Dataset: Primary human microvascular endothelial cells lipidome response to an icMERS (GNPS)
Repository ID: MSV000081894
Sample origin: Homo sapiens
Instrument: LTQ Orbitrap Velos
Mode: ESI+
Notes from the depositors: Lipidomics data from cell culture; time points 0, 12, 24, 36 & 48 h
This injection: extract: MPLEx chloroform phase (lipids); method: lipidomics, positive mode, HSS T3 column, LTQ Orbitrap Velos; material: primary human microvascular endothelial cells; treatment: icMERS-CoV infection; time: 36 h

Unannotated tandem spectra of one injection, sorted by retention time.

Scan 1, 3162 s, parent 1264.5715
{1247.019, 96%}
{1206.113, 34%}
{1205.192, 36%}
{1201.714, 25%}
{1061.528, 30%}
{1043.037, 24%}
{898.983, 27%}
{783.724, 33%}
{783.020, 35%}
{657.399, 30%}
{640.695, 26%}
{600.508, 26%}
{308.296, 48%}
{307.184, 100%}

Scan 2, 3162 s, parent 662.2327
{606.380, 100%}
{605.375, 80%}
{550.316, 35%}
{549.313, 32%}
{309.283, 5%}
{307.263, 4%}
{283.264, 8%}
{255.233, 3%}
{227.202, 3%}
{203.144, 4%}
{184.073, 5%}

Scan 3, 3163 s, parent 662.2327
{645.633, 5%}
{644.562, 17%}
{643.565, 12%}
{606.404, 82%}
{605.358, 100%}
{550.352, 8%}
{549.345, 9%}

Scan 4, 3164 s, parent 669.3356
{652.572, 39%}
{651.726, 100%}
{650.743, 41%}
{633.785, 8%}
{613.531, 31%}
{611.502, 8%}
{610.770, 6%}
{609.661, 6%}
{567.563, 9%}
{545.572, 72%}
{544.604, 92%}
{340.139, 9%}
{295.319, 25%}
{255.192, 53%}

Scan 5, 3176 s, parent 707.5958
{309.279, 18%}
{186.078, 4%}
{185.077, 19%}
{184.074, 100%}

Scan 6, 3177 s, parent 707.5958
{689.639, 6%}
{661.449, 9%}
{309.285, 12%}
{186.066, 5%}
{185.037, 20%}
{184.080, 100%}

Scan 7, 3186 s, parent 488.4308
{471.394, 34%}
{470.408, 100%}
{458.427, 5%}
{444.515, 14%}
{432.370, 14%}
{431.480, 4%}
{430.520, 3%}
{366.382, 5%}
{250.300, 6%}
{234.218, 4%}
{203.187, 3%}
{149.103, 9%}

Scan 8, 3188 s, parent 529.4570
{512.473, 19%}
{511.538, 100%}
{510.540, 28%}
{483.446, 8%}
{473.422, 26%}
{412.476, 70%}
{384.448, 10%}
{356.386, 16%}
{328.296, 12%}
{221.137, 7%}
{220.230, 11%}
{219.187, 6%}
{204.166, 10%}
{203.238, 6%}

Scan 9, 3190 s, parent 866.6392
{849.611, 6%}
{848.697, 22%}
{831.683, 4%}
{808.638, 39%}
{807.770, 5%}
{806.820, 4%}
{781.691, 6%}
{779.694, 3%}
{735.705, 6%}
{681.599, 100%}
{525.607, 4%}
{255.218, 4%}
{227.234, 4%}
{184.081, 15%}

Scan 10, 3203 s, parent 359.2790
{349.860, 17%}
{342.193, 25%}
{341.367, 100%}
{303.284, 52%}
{275.196, 33%}
{251.217, 22%}
{247.238, 49%}
{211.256, 21%}
{191.235, 85%}
{177.835, 16%}
{149.107, 35%}
{147.093, 24%}
{145.141, 16%}
{134.986, 59%}

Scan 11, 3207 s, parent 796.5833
{778.786, 5%}
{737.520, 38%}
{655.656, 5%}
{412.448, 7%}
{184.045, 100%}

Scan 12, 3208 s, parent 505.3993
{488.451, 19%}
{487.515, 100%}
{486.577, 5%}
{475.540, 7%}
{459.541, 7%}
{449.306, 43%}
{447.490, 7%}
{445.502, 6%}
{393.441, 5%}
{392.398, 42%}
{326.373, 10%}
{267.286, 5%}
{193.212, 6%}
{123.126, 10%}

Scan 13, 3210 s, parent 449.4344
{431.403, 100%}
{365.359, 25%}
{351.360, 18%}
{323.319, 27%}
{309.293, 31%}
{295.254, 19%}
{291.237, 24%}
{290.175, 18%}
{281.258, 23%}
{267.253, 23%}
{253.251, 18%}
{225.183, 17%}
{142.161, 16%}
{141.143, 21%}

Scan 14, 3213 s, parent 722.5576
{704.599, 5%}
{598.481, 4%}
{597.493, 4%}
{364.256, 13%}
{359.311, 5%}
{284.289, 3%}
{283.211, 4%}
{186.020, 5%}
{185.002, 23%}
{184.048, 100%}

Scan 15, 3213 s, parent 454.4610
{454.466, 99%}
{436.452, 100%}
{424.451, 57%}
{412.415, 27%}
{408.419, 17%}
{398.124, 17%}
{394.404, 12%}
{380.425, 35%}
{366.373, 24%}
{338.377, 13%}
{298.311, 19%}
{149.060, 20%}
{123.117, 19%}
{99.080, 13%}

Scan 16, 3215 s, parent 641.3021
{624.199, 100%}
{622.599, 4%}
{340.003, 22%}
{267.225, 56%}

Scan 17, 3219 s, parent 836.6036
{818.887, 3%}
{749.635, 3%}
{738.728, 4%}
{678.589, 3%}
{677.561, 4%}
{651.608, 100%}
{186.048, 6%}
{185.076, 22%}
{184.083, 96%}

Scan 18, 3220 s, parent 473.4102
{455.471, 26%}
{417.333, 27%}
{361.240, 100%}
{360.302, 62%}
{359.233, 17%}
{249.198, 19%}
{248.123, 26%}
{247.117, 13%}
{137.004, 14%}
{135.969, 17%}
{135.003, 44%}
{132.157, 6%}
{113.139, 6%}
{89.066, 5%}

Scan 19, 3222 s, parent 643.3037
{626.199, 100%}
{342.096, 14%}
{341.011, 4%}
{339.990, 9%}
{267.274, 38%}
{249.316, 3%}

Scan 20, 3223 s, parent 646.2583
{637.626, 27%}
{629.436, 52%}
{628.635, 100%}
{627.688, 60%}
{600.500, 8%}
{599.551, 8%}
{590.543, 16%}
{588.753, 9%}
{587.724, 7%}
{586.628, 12%}
{548.714, 12%}
{489.684, 7%}
{309.372, 8%}
{270.310, 10%}

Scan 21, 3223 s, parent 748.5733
{748.574, 3%}
{186.078, 10%}
{185.077, 24%}
{184.074, 100%}

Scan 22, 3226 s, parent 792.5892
{651.596, 49%}
{650.651, 9%}
{607.628, 13%}
{551.389, 5%}
{185.033, 10%}
{184.031, 100%}

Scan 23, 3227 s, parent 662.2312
{626.325, 4%}
{606.380, 100%}
{605.376, 71%}
{550.317, 41%}
{549.312, 41%}
{499.825, 4%}
{395.227, 4%}
{307.264, 76%}
{255.233, 21%}
{235.203, 4%}
{227.201, 22%}
{217.866, 4%}
{184.071, 5%}
{94.982, 4%}

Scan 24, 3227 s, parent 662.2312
{645.512, 9%}
{644.667, 38%}
{643.705, 18%}
{606.465, 100%}
{605.489, 95%}
{602.811, 5%}
{550.437, 12%}
{549.434, 10%}
{533.461, 5%}
{405.430, 7%}
{377.382, 7%}
{307.224, 23%}
{255.214, 6%}
{227.118, 5%}

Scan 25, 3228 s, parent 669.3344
{652.392, 77%}
{651.653, 100%}
{650.671, 46%}
{633.739, 11%}
{613.488, 44%}
{612.627, 6%}
{611.804, 14%}
{595.572, 6%}
{557.548, 7%}
{556.767, 7%}
{536.575, 9%}
{339.942, 14%}
{311.307, 6%}
{295.349, 38%}

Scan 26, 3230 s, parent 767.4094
{750.326, 57%}
{626.575, 100%}
{625.606, 25%}
{393.368, 4%}
{184.060, 14%}

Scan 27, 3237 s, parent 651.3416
{634.185, 100%}
{632.703, 7%}
{595.391, 22%}
{321.986, 75%}
{295.251, 44%}
{277.262, 6%}

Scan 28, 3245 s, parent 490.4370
{473.572, 79%}
{472.502, 100%}
{455.420, 7%}
{454.496, 9%}
{448.551, 8%}
{446.491, 7%}
{445.652, 9%}
{435.319, 9%}
{434.446, 12%}
{431.493, 7%}
{430.465, 10%}
{308.363, 7%}
{222.151, 9%}
{123.080, 8%}

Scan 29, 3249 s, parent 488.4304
{472.399, 4%}
{471.422, 100%}

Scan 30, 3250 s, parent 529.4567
{511.495, 100%}
{493.774, 8%}
{483.331, 9%}
{473.483, 13%}
{472.506, 6%}
{459.498, 7%}
{389.304, 7%}
{309.274, 6%}
{307.373, 4%}
{257.162, 4%}
{221.272, 20%}
{220.210, 13%}
{217.241, 23%}
{204.207, 4%}

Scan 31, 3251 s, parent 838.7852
{735.049, 4%}
{670.901, 3%}
{653.550, 39%}
{483.939, 4%}
{436.934, 3%}
{407.986, 3%}
{341.306, 6%}
{311.298, 5%}
{207.998, 14%}
{186.079, 10%}
{185.077, 16%}
{184.073, 100%}
{146.981, 3%}
{95.085, 5%}

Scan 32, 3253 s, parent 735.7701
{369.393, 100%}
{368.389, 97%}
{184.074, 29%}

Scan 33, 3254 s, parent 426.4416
{409.499, 50%}
{408.456, 100%}
{396.446, 49%}
{391.388, 16%}
{370.439, 45%}
{366.392, 21%}
{352.672, 13%}
{347.228, 17%}
{344.992, 15%}
{329.288, 22%}
{261.094, 28%}
{259.282, 69%}
{247.106, 28%}
{179.108, 18%}

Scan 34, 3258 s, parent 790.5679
{649.621, 15%}
{605.641, 100%}
{184.094, 19%}

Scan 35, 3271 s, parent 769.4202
{186.078, 12%}
{185.077, 24%}
{184.074, 100%}
{146.982, 7%}
{125.000, 8%}

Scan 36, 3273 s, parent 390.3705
{373.352, 62%}
{372.340, 100%}
{354.697, 17%}
{352.333, 17%}
{334.230, 17%}
{320.253, 14%}
{306.284, 35%}
{292.354, 68%}
{260.210, 16%}
{234.088, 23%}
{166.190, 23%}
{150.137, 32%}
{128.059, 17%}
{83.873, 17%}

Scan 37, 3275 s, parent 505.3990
{488.470, 16%}
{487.498, 100%}
{486.543, 8%}
{475.434, 6%}
{469.466, 9%}
{463.382, 5%}
{459.469, 6%}
{449.446, 23%}
{448.334, 5%}
{447.495, 6%}
{417.426, 5%}
{221.189, 5%}
{125.107, 5%}
{123.137, 6%}

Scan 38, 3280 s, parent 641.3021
{585.327, 18%}
{529.263, 32%}
{528.260, 14%}
{473.200, 20%}
{472.197, 15%}
{365.178, 11%}
{364.176, 15%}
{363.172, 8%}
{340.005, 9%}
{333.327, 7%}
{309.279, 100%}
{109.101, 5%}
{97.101, 4%}
{95.085, 7%}

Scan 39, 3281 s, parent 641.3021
{624.277, 50%}
{623.594, 38%}
{622.561, 15%}
{585.321, 100%}
{584.238, 26%}
{529.417, 7%}
{528.418, 3%}
{421.321, 4%}
{420.263, 4%}
{339.983, 14%}
{333.362, 3%}
{309.288, 65%}
{267.214, 37%}

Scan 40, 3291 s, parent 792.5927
{734.625, 5%}
{651.562, 100%}
{607.607, 41%}
{606.691, 11%}
{605.599, 6%}
{184.051, 78%}

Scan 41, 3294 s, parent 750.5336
{732.594, 42%}
{609.567, 16%}
{607.431, 3%}
{393.436, 7%}
{390.334, 12%}
{387.292, 32%}
{386.271, 45%}
{385.272, 21%}
{366.247, 48%}
{365.253, 100%}
{364.245, 78%}
{362.252, 4%}
{267.304, 3%}
{266.291, 3%}

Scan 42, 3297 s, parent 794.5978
{735.574, 32%}
{653.651, 19%}
{611.559, 6%}
{527.451, 4%}
{186.096, 5%}
{185.043, 20%}
{184.068, 100%}

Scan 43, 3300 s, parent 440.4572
{423.434, 4%}
{422.436, 100%}
{384.170, 23%}
{383.153, 3%}
{366.386, 7%}

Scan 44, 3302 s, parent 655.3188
{638.101, 100%}
{636.810, 18%}
{610.477, 3%}
{599.430, 7%}
{369.347, 5%}
{340.042, 23%}
{281.243, 55%}
{263.314, 5%}

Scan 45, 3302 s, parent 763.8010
{382.404, 32%}
{186.078, 17%}
{185.077, 27%}
{184.073, 100%}
{125.000, 3%}

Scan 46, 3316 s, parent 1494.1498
{1435.098, 5%}
{943.665, 6%}
{917.651, 5%}
{774.651, 13%}
{761.601, 5%}
{760.637, 100%}
{748.632, 13%}
{735.608, 4%}
{734.612, 93%}

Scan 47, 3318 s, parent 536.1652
{415.037, 55%}
{359.029, 13%}
{344.977, 19%}
{341.018, 16%}
{326.966, 12%}
{299.062, 82%}
{281.051, 100%}
{239.095, 5%}
{225.043, 3%}
{223.064, 12%}
{221.085, 15%}
{167.056, 7%}
{149.045, 52%}
{147.066, 14%}

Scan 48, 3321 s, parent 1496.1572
{1437.087, 9%}
{944.688, 5%}
{776.627, 8%}
{775.649, 11%}
{774.660, 7%}
{762.610, 54%}
{761.639, 100%}
{760.644, 58%}
{750.620, 6%}
{749.637, 12%}
{748.654, 8%}
{736.583, 46%}
{735.607, 89%}
{734.645, 56%}

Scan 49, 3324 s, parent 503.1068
{415.037, 13%}
{399.005, 3%}
{359.029, 12%}
{344.977, 40%}
{341.018, 15%}
{326.966, 28%}
{299.062, 57%}
{281.051, 71%}
{239.096, 8%}
{221.085, 18%}
{167.056, 13%}
{149.045, 100%}
{147.066, 26%}
{123.117, 4%}

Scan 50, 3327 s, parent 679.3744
{662.437, 72%}
{661.687, 26%}
{660.437, 5%}
{623.536, 22%}
{323.325, 100%}
{322.054, 42%}
{305.337, 18%}

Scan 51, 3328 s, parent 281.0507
{281.051, 100%}
{265.019, 2%}
{151.029, 1%}
{150.027, 1%}

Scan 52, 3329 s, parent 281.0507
{264.317, 6%}
{263.224, 55%}
{239.300, 11%}
{223.152, 5%}
{221.242, 5%}
{211.268, 6%}
{207.144, 100%}
{206.114, 47%}
{205.182, 28%}
{189.218, 4%}
{180.103, 5%}
{150.936, 6%}
{149.955, 5%}
{149.107, 6%}

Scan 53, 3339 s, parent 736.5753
{186.078, 10%}
{185.077, 25%}
{184.074, 100%}

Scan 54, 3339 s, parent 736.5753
{186.058, 11%}
{185.076, 29%}
{184.081, 100%}

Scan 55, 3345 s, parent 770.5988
{629.563, 20%}
{186.039, 6%}
{185.050, 18%}
{184.043, 100%}

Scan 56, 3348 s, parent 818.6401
{760.641, 50%}
{759.674, 24%}
{758.708, 5%}
{677.609, 42%}
{633.631, 56%}
{632.779, 5%}
{631.678, 4%}
{552.423, 10%}
{184.044, 100%}

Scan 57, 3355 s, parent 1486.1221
{1459.514, 22%}
{1450.392, 17%}
{1427.410, 20%}
{1258.695, 19%}
{935.802, 24%}
{920.806, 19%}
{780.760, 27%}
{768.689, 100%}
{760.889, 28%}
{750.934, 43%}
{742.789, 38%}
{718.783, 47%}
{704.527, 28%}
{692.554, 37%}

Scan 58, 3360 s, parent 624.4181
{607.504, 85%}
{606.781, 76%}
{605.762, 13%}
{589.625, 13%}
{588.420, 6%}
{568.401, 100%}
{567.657, 19%}
{566.759, 9%}
{564.644, 7%}
{561.731, 4%}
{536.503, 6%}
{512.357, 13%}
{463.475, 4%}
{364.678, 5%}

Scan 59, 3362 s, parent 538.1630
{505.106, 23%}
{417.035, 100%}
{416.037, 16%}
{415.037, 14%}
{343.016, 17%}
{301.059, 65%}
{300.062, 26%}
{299.062, 52%}
{283.049, 79%}
{282.052, 32%}
{281.051, 68%}
{151.042, 14%}
{149.045, 54%}
{147.066, 13%}

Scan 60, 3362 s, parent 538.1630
{521.083, 100%}
{519.875, 4%}
{505.114, 36%}
{283.112, 8%}
{282.080, 4%}
{281.043, 7%}

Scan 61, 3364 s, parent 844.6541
{827.866, 4%}
{826.750, 9%}
{786.677, 37%}
{785.680, 13%}
{784.788, 8%}
{703.596, 12%}
{659.682, 100%}
{184.020, 16%}

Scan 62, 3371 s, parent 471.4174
{454.537, 5%}
{453.489, 6%}
{415.281, 7%}
{359.256, 4%}
{243.184, 5%}
{219.076, 8%}
{202.113, 8%}
{201.080, 100%}
{173.079, 21%}

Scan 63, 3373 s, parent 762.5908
{186.084, 11%}
{185.063, 28%}
{184.062, 100%}

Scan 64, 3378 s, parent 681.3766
{664.501, 28%}
{663.898, 23%}
{662.826, 5%}
{625.494, 100%}
{624.585, 25%}
{623.838, 5%}
{569.367, 11%}
{568.284, 9%}
{504.403, 3%}
{325.368, 14%}
{324.198, 21%}
{323.293, 24%}
{322.210, 6%}
{305.306, 7%}

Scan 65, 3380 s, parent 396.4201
{379.402, 15%}
{378.350, 100%}
{341.179, 32%}
{336.367, 10%}
{312.373, 18%}
{295.229, 12%}
{284.315, 11%}

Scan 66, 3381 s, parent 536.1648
{503.108, 4%}
{415.037, 54%}
{359.029, 11%}
{344.977, 18%}
{341.018, 15%}
{326.966, 11%}
{299.062, 77%}
{281.051, 100%}
{239.095, 5%}
{223.064, 12%}
{221.085, 14%}
{167.055, 7%}
{149.045, 49%}
{147.066, 13%}

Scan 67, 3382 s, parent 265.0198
{265.020, 100%}
{248.986, 1%}

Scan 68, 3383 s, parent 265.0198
{247.235, 100%}
{236.252, 5%}
{229.281, 7%}
{211.208, 3%}
{208.255, 5%}
{207.143, 9%}
{205.246, 7%}
{191.160, 13%}
{177.201, 5%}
{173.190, 6%}
{149.081, 9%}
{123.120, 8%}

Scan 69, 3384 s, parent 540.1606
{419.033, 63%}
{417.035, 28%}
{303.057, 34%}
{302.059, 29%}
{301.059, 89%}
{300.063, 22%}
{299.061, 24%}
{285.046, 47%}
{284.049, 38%}
{283.048, 100%}
{282.051, 27%}
{281.051, 28%}
{151.042, 49%}
{149.045, 71%}

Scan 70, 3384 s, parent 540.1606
{523.093, 100%}
{521.692, 4%}
{507.098, 34%}
{506.164, 4%}
{285.048, 4%}
{284.064, 3%}
{283.040, 8%}

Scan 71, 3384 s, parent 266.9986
{219.020, 61%}
{209.794, 67%}
{205.978, 78%}
{109.102, 100%}

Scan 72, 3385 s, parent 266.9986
{250.243, 8%}
{249.151, 100%}
{239.056, 7%}
{231.269, 9%}
{225.148, 7%}
{221.260, 7%}
{211.050, 13%}
{207.070, 16%}
{197.143, 4%}
{169.195, 19%}
{136.170, 6%}
{123.108, 19%}
{121.140, 6%}
{97.124, 8%}

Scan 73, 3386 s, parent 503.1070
{415.037, 23%}
{376.321, 21%}
{359.029, 8%}
{344.977, 20%}
{341.019, 9%}
{326.966, 11%}
{299.062, 27%}
{281.051, 34%}
{265.272, 17%}
{264.269, 100%}
{236.201, 16%}
{221.085, 11%}
{149.045, 44%}
{147.066, 12%}

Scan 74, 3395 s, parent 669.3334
{652.272, 100%}
{650.390, 5%}
{339.996, 28%}
{295.954, 3%}
{295.313, 80%}

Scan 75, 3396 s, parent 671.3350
{654.209, 100%}
{652.532, 5%}
{342.048, 8%}
{340.131, 4%}
{296.352, 13%}
{295.304, 40%}
{277.340, 6%}

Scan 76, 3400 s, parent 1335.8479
{1318.166, 100%}
{1300.257, 34%}
{1228.897, 50%}
{1147.230, 33%}
{1114.933, 69%}
{812.830, 52%}
{810.553, 73%}
{796.864, 50%}
{795.688, 32%}
{794.929, 32%}
{780.651, 38%}
{731.535, 33%}
{646.681, 69%}
{550.808, 67%}

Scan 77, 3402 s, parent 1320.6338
{1299.363, 55%}
{1117.901, 40%}
{1116.934, 44%}
{1106.839, 19%}
{1064.796, 31%}
{1027.890, 23%}
{810.708, 100%}
{792.666, 25%}
{786.760, 31%}
{768.081, 23%}
{742.778, 19%}
{630.619, 40%}
{628.923, 25%}
{612.644, 21%}

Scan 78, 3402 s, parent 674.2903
{657.551, 32%}
{656.697, 100%}
{655.696, 54%}
{637.769, 11%}
{616.850, 8%}
{614.647, 9%}
{613.935, 7%}
{504.589, 8%}
{485.471, 8%}
{392.475, 8%}
{390.423, 8%}
{364.259, 82%}
{344.166, 9%}
{311.380, 11%}

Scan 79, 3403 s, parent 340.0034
{340.005, 100%}
{309.995, 2%}
{276.043, 64%}
{263.012, 3%}
{230.021, 6%}
{218.986, 7%}
{216.989, 3%}
{196.983, 14%}
{168.988, 2%}
{130.992, 68%}
{121.019, 5%}
{105.024, 5%}
{104.016, 4%}
{91.008, 6%}

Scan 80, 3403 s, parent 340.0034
{323.254, 4%}
{322.304, 23%}
{321.328, 3%}
{305.254, 4%}
{284.272, 8%}
{282.303, 4%}
{276.037, 100%}
{263.058, 20%}
{218.901, 12%}
{197.013, 4%}
{131.037, 8%}
{103.995, 15%}

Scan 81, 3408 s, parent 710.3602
{653.491, 5%}
{640.647, 5%}
{578.940, 4%}
{548.534, 5%}
{532.555, 6%}
{283.263, 12%}
{282.281, 9%}
{267.284, 6%}
{266.286, 12%}
{264.269, 100%}
{252.270, 8%}
{225.787, 5%}
{199.780, 5%}
{184.074, 7%}

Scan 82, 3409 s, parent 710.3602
{693.673, 24%}
{692.641, 84%}
{691.706, 45%}
{654.610, 26%}
{653.654, 26%}
{650.682, 10%}
{608.797, 10%}
{548.679, 27%}
{532.568, 13%}
{530.588, 100%}
{311.286, 9%}
{297.322, 14%}
{283.255, 13%}
{264.319, 73%}

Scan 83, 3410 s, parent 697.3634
{657.544, 7%}
{641.466, 7%}
{599.500, 12%}
{577.513, 15%}
{340.002, 15%}
{335.912, 6%}
{309.826, 6%}
{284.268, 28%}
{283.263, 100%}
{177.917, 6%}
{150.152, 6%}
{146.982, 12%}
{95.085, 8%}

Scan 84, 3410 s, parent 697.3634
{680.557, 53%}
{679.697, 100%}
{678.836, 55%}
{651.828, 11%}
{641.585, 30%}
{640.845, 17%}
{638.754, 12%}
{599.524, 39%}
{573.619, 13%}
{523.584, 12%}
{452.411, 25%}
{323.291, 45%}
{284.248, 32%}
{283.248, 83%}

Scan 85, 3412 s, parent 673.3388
{656.488, 77%}
{655.763, 100%}
{654.577, 23%}
{617.458, 5%}
{615.674, 6%}
{613.685, 4%}
{526.539, 5%}
{343.067, 7%}
{342.091, 13%}
{298.295, 6%}
{297.294, 34%}
{296.268, 26%}
{295.196, 19%}
{279.322, 6%}

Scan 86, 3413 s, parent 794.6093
{653.585, 100%}
{652.900, 11%}
{184.059, 44%}

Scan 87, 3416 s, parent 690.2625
{673.442, 12%}
{672.658, 100%}
{671.674, 60%}
{634.482, 74%}
{633.453, 81%}
{630.712, 14%}
{568.499, 11%}
{567.400, 13%}
{549.572, 50%}
{405.315, 13%}
{365.316, 14%}
{364.306, 14%}
{352.347, 11%}
{184.052, 29%}

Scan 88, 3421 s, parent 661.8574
{605.376, 90%}
{549.313, 100%}
{493.251, 38%}
{437.189, 3%}

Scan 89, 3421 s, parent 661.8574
{643.594, 3%}
{606.314, 26%}
{605.391, 100%}
{550.312, 3%}
{549.300, 13%}

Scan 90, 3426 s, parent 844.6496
{826.727, 7%}
{786.631, 9%}
{785.568, 3%}
{703.570, 8%}
{659.610, 100%}
{658.748, 4%}
{309.277, 35%}
{281.197, 25%}
{184.024, 6%}

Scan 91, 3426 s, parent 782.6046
{723.532, 53%}
{722.618, 3%}
{706.623, 5%}
{705.609, 6%}
{641.573, 44%}
{599.528, 10%}
{184.041, 100%}
